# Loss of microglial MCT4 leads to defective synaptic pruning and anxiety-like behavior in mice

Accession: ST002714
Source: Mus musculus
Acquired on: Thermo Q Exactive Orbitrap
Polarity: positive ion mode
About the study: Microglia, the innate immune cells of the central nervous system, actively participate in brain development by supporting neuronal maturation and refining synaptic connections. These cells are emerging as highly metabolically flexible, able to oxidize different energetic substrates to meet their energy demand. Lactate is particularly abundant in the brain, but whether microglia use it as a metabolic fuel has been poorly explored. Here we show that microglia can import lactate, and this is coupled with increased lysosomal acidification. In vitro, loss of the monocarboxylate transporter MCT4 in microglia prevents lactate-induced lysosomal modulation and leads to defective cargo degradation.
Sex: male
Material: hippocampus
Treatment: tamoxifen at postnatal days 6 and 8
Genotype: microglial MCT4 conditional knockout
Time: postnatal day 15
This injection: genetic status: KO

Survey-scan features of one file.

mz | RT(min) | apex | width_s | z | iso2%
102.038 | 1.75 | 1.3e5 | 3 | - | -
145.986 | 1.75 | 9.1e4 | 8 | - | -
326.920 | 1.75 | 8.7e4 | 9 | - | -
164.144 | 1.75 | 8.6e4 | 4 | - | -
124.039 | 1.75 | 6.9e4 | 16 | - | -
838.451 | 1.75 | 5.9e4 | 3 | - | -
227.128 | 1.75 | 5.4e4 | 5 | - | -
169.006 | 1.75 | 5.1e4 | 10 | - | -
100.051 | 1.75 | 4.8e4 | 30 | - | -
102.039 | 1.75 | 4.5e4 | 3 | - | -
190.090 | 1.75 | 1.5e5 | 1 | - | -
210.135 | 1.75 | 1.2e5 | 2 | - | -
107.517 | 1.75 | 4.0e4 | 3 | - | -
114.091 | 1.76 | 4.1e5 | 3 | - | -
113.017 | 1.76 | 1.7e5 | 10 | - | -
857.370 | 1.76 | 6.8e4 | 2 | - | -
94.547 | 1.76 | 4.3e4 | 4 | - | -
185.115 | 1.77 | 3.1e5 | 10 | - | -
109.524 | 1.77 | 3.0e5 | 9 | - | -
149.024 | 1.77 | 1.3e5 | 3 | - | -
164.067 | 1.77 | 1.1e5 | 9 | - | -
95.044 | 1.77 | 9.2e4 | 7 | - | -
156.995 | 1.77 | 8.7e4 | 6 | - | -
158.118 | 1.77 | 8.4e4 | 1 | - | -
91.505 | 1.77 | 7.8e4 | 8 | - | -
714.810 | 1.77 | 7.7e4 | 3 | - | -
94.065 | 1.77 | 7.0e4 | 14 | - | -
103.037 | 1.77 | 5.8e4 | 8 | - | -
138.055 | 1.77 | 4.1e4 | 3 | - | -
157.086 | 1.77 | 3.9e4 | 7 | - | -
305.098 | 1.77 | 3.8e4 | 2 | - | -
124.957 | 1.77 | 3.7e4 | 6 | - | -
68.993 | 1.77 | 5.4e5 | 2 | - | -
153.994 | 1.77 | 4.6e5 | 9 | - | -
208.040 | 1.77 | 4.6e5 | 7 | - | -
176.144 | 1.77 | 3.9e5 | 3 | 1 | -
213.983 | 1.77 | 3.4e5 | 7 | - | -
239.175 | 1.77 | 2.6e5 | 3 | - | -
155.987 | 1.77 | 2.3e5 | 8 | - | -
167.999 | 1.77 | 2.3e5 | 10 | - | -
159.084 | 1.77 | 2.2e5 | 67 | - | -
212.012 | 1.77 | 2.0e5 | 6 | - | -
195.994 | 1.77 | 2.0e5 | 12 | - | -
181.015 | 1.77 | 2.0e5 | 8 | - | -
170.118 | 1.77 | 1.6e5 | 1 | - | -
174.999 | 1.77 | 1.2e5 | 7 | - | -
215.125 | 1.77 | 1.1e5 | 1 | - | -
137.000 | 1.77 | 9.8e4 | 8 | - | -
183.010 | 1.77 | 9.4e4 | 9 | - | -
178.159 | 1.77 | 8.1e4 | 2 | - | -
142.123 | 1.77 | 7.6e4 | 2 | - | -
198.017 | 1.77 | 7.4e4 | 7 | - | -
174.128 | 1.77 | 6.8e4 | 4 | - | -
135.992 | 1.77 | 6.7e4 | 10 | - | -
173.079 | 1.77 | 6.4e4 | 5 | - | -
98.516 | 1.77 | 6.3e4 | 4 | - | -
195.020 | 1.77 | 6.2e4 | 8 | - | -
222.017 | 1.77 | 5.8e4 | 7 | - | -
329.918 | 1.77 | 5.7e4 | 3 | - | -
125.096 | 1.77 | 5.7e4 | 60 | - | -
132.048 | 1.77 | 4.8e4 | 5 | - | -
129.959 | 1.77 | 4.8e4 | 6 | - | -
211.133 | 1.77 | 4.4e4 | 6 | - | -
124.112 | 1.77 | 3.9e4 | 1 | - | -
143.082 | 1.77 | 3.8e4 | 4 | - | -
129.091 | 1.77 | 3.0e4 | 5 | - | -
154.984 | 1.78 | 2.7e5 | 9 | - | -
118.032 | 1.78 | 1.3e5 | 4 | - | -
154.999 | 1.78 | 1.1e5 | 9 | - | -
260.186 | 1.78 | 1.1e5 | 1 | - | -
178.991 | 1.78 | 1.0e5 | 11 | - | -
119.025 | 1.78 | 8.5e4 | 9 | - | -
124.544 | 1.78 | 8.2e4 | 9 | - | -
251.125 | 1.78 | 6.3e4 | 1 | - | -
155.003 | 1.78 | 5.9e4 | 2 | - | -
195.122 | 1.78 | 3.7e4 | 1 | - | -
102.091 | 1.78 | 2.6e5 | 2 | - | -
215.979 | 1.78 | 1.9e5 | 3 | - | -
90.507 | 1.78 | 1.5e5 | 1 | - | -
115.075 | 1.78 | 7.1e4 | 4 | - | -
169.123 | 1.78 | 5.4e4 | 7 | - | -
171.099 | 1.79 | 3.4e5 | 2 | - | -
223.142 | 1.79 | 2.6e5 | 1 | - | -
190.958 | 1.79 | 5.2e4 | 9 | - | -
157.029 | 1.79 | 4.1e4 | 7 | - | -
180.045 | 1.79 | 4.6e5 | 7 | 1 | -
68.993 | 1.79 | 4.0e5 | 2 | - | -
123.049 | 1.79 | 4.0e5 | 9 | - | -
199.015 | 1.79 | 3.7e5 | 8 | - | -
194.022 | 1.79 | 2.4e5 | 7 | - | -
154.996 | 1.79 | 2.1e5 | 5 | - | -
129.536 | 1.79 | 8.1e4 | 10 | - | -
153.011 | 1.79 | 7.7e4 | 10 | - | -
202.126 | 1.79 | 6.4e4 | 3 | - | -
139.999 | 1.79 | 5.3e4 | 6 | - | -
127.023 | 1.79 | 4.9e4 | 4 | - | -
97.065 | 1.79 | 4.6e4 | 7 | - | -
214.145 | 1.79 | 4.5e4 | 3 | - | -
468.308 | 1.79 | 3.8e4 | 5 | - | -
157.994 | 1.79 | 2.9e4 | 5 | - | -
